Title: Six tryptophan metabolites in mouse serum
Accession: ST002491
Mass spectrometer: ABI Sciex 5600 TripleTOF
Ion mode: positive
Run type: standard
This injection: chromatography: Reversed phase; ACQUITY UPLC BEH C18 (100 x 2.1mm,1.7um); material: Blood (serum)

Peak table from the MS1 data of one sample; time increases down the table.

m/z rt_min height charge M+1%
302.165 1.78 6.4e1 - -
56.049 1.78 5.9e1 - -
94.966 1.78 3.9e1 - -
129.053 1.82 1.3e3 - -
195.912 1.82 4.2e2 - -
131.967 1.82 2.5e2 - -
67.021 1.82 2.2e2 - -
303.885 1.82 2.1e2 - -
392.816 1.82 1.5e2 - -
107.950 1.82 1.3e2 - -
385.217 1.82 1.2e2 - -
151.112 1.82 1.2e2 - -
209.945 1.82 1.1e2 - -
262.859 1.82 1.0e2 - -
257.103 1.82 1.0e2 - -
62.024 1.82 9.9e1 - -
234.946 1.82 9.6e1 - -
85.940 1.82 7.6e1 - -
194.117 1.86 3.1e2 - -
53.940 1.86 7.2e1 - -
122.964 1.90 1.9e2 - -
293.199 1.90 1.1e2 - -
69.009 1.90 9.1e1 - -
187.923 1.90 8.6e1 - -
217.859 1.90 6.1e1 - -
283.829 1.90 4.4e1 - -
148.977 1.94 6.4e1 - -
226.954 1.94 5.0e1 - -
245.100 1.94 4.4e1 - -
413.267 1.98 2.8e2 - -
239.090 1.98 1.6e2 - -
249.185 1.98 1.3e2 - -
108.081 1.98 1.1e2 - -
332.213 1.98 9.5e1 - -
183.064 1.98 9.4e1 - -
210.926 1.98 9.2e1 - -
396.265 1.98 8.8e1 - -
483.355 1.98 8.3e1 - -
214.913 1.98 8.0e1 - -
135.926 1.98 7.9e1 - -
